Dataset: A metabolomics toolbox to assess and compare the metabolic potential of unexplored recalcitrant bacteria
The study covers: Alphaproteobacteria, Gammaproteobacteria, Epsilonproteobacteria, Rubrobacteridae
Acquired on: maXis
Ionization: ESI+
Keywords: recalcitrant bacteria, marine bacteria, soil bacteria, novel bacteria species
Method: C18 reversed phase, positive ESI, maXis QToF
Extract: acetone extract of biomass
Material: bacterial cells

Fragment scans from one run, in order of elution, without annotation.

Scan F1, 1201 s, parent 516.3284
89.0601 / 1, 133.0851 / 1, 265.2536 / 1, 309.2798 / 4, 310.2826 / 2, 516.3275 / 100

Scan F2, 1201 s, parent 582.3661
309.2807 / 4, 310.2820 / 2, 516.3265 / 3, 516.8293 / 2, 582.3667 / 100

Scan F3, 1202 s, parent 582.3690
242.9258 / 3, 309.2795 / 5, 582.3668 / 100

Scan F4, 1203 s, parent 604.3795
124.0066 / 9, 309.2784 / 6, 334.2407 / 10, 335.2458 / 4, 352.2519 / 13, 538.3412 / 6, 588.4645 / 17, 604.3800 / 100

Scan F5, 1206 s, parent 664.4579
256.9629 / 5, 664.4562 / 100

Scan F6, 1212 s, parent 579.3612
309.2776 / 4, 579.3605 / 100

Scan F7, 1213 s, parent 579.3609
242.9259 / 3, 309.2784 / 5, 579.3615 / 100

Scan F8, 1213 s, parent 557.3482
309.2783 / 4, 557.3481 / 100

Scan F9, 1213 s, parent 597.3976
215.1279 / 6, 226.9518 / 5, 597.3954 / 100

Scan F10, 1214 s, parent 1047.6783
226.9510 / 5, 1047.6782 / 100

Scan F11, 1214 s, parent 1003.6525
226.9499 / 5, 664.4537 / 5, 1003.6522 / 100

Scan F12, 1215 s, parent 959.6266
226.9525 / 4, 959.6268 / 100

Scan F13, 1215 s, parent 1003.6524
226.9517 / 4, 664.4566 / 6, 1003.6522 / 100

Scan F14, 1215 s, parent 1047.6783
226.9518 / 8, 1047.6782 / 100

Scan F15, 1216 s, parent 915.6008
90.9768 / 4, 849.5341 / 6, 915.6005 / 100

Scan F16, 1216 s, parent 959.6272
959.6265 / 100

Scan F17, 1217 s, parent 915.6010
309.2783 / 4, 849.5309 / 4, 915.6000 / 100

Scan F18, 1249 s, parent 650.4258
226.9507 / 8, 242.9281 / 5, 615.3977 / 5, 650.4332 / 100

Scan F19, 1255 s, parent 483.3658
481.3494 / 13, 483.3651 / 100

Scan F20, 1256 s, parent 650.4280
90.9767 / 5, 226.9510 / 9, 650.4311 / 100

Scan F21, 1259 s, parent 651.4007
226.9514 / 34, 242.9260 / 29, 311.2955 / 13, 615.4221 / 28, 616.4277 / 13, 649.4192 / 58, 651.4009 / 100

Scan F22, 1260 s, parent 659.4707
628.4123 / 6, 659.4705 / 100

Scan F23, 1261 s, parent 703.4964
90.9766 / 22, 158.9644 / 3, 226.9514 / 44, 294.9373 / 4, 362.9264 / 9, 703.4965 / 100

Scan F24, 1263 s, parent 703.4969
90.9768 / 14, 158.9648 / 3, 226.9519 / 54, 227.9559 / 2, 294.9390 / 3, 362.9275 / 8, 664.4510 / 3, 703.4958 / 100

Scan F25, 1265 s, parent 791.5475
90.9768 / 3, 226.9513 / 3, 791.5479 / 100

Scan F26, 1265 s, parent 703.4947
90.9769 / 17, 158.9643 / 3, 226.9516 / 50, 294.9393 / 4, 362.9268 / 10, 701.4815 / 3, 703.4961 / 100

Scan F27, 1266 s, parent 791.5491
90.9769 / 2, 226.9519 / 3, 789.5325 / 2, 791.5487 / 100

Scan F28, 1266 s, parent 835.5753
90.9765 / 10, 158.9639 / 4, 226.9516 / 15, 362.9263 / 9, 430.9147 / 6, 835.5736 / 100

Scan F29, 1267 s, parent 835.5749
90.9766 / 8, 158.9633 / 2, 226.9520 / 10, 294.9381 / 2, 362.9269 / 5, 430.9136 / 5, 833.5566 / 2, 835.5739 / 100

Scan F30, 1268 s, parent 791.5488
90.9763 / 1, 226.9514 / 2, 791.5482 / 100

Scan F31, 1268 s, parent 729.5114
226.9532 / 6, 256.9614 / 5, 664.4554 / 11, 729.5118 / 100

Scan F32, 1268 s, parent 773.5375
90.9769 / 18, 226.9517 / 25, 294.9409 / 4, 362.9266 / 8, 773.5385 / 100

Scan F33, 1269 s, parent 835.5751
90.9763 / 6, 158.9637 / 3, 226.9517 / 10, 294.9386 / 2, 362.9265 / 6, 430.9141 / 4, 835.5754 / 100

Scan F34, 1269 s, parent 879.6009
90.9771 / 4, 226.9511 / 5, 879.6005 / 100

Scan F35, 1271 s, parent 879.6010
90.9766 / 2, 226.9516 / 3, 879.6000 / 100

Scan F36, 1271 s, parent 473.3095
135.0019 / 3, 200.9523 / 4, 473.3085 / 100

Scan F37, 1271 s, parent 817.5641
90.9765 / 4, 226.9519 / 5, 817.5655 / 100

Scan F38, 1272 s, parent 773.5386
90.9767 / 18, 158.9650 / 4, 226.9522 / 38, 362.9284 / 12, 430.9149 / 5, 773.5394 / 100

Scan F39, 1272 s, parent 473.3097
200.9525 / 5, 473.3086 / 100

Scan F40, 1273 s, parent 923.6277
90.9771 / 3, 226.9521 / 7, 921.6021 / 3, 923.6280 / 100

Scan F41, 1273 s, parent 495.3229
90.9766 / 8, 226.9521 / 20, 311.2954 / 2, 495.3219 / 100

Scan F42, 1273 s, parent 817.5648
90.9771 / 4, 158.9640 / 4, 226.9525 / 8, 817.5638 / 100

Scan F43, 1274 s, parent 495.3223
90.9766 / 6, 158.9641 / 4, 226.9515 / 19, 495.3215 / 100

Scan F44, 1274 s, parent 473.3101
200.9519 / 4, 473.3088 / 100

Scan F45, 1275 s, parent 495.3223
90.9765 / 6, 158.9643 / 2, 226.9520 / 18, 311.2945 / 2, 495.3217 / 100

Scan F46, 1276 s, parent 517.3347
226.9520 / 3, 311.2949 / 4, 517.3344 / 100

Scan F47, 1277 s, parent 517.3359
90.9764 / 2, 226.9513 / 4, 242.9262 / 3, 243.9429 / 2, 311.2940 / 3, 517.3340 / 100

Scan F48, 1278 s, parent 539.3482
90.9772 / 3, 200.9520 / 6, 226.9518 / 3, 265.9616 / 6, 539.3469 / 100

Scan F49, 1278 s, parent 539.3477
129.9874 / 3, 200.9527 / 7, 226.9521 / 4, 265.9609 / 4, 311.2954 / 4, 539.3471 / 100

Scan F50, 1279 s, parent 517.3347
226.9524 / 3, 311.2944 / 4, 517.3340 / 100

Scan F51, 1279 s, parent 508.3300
508.3291 / 100
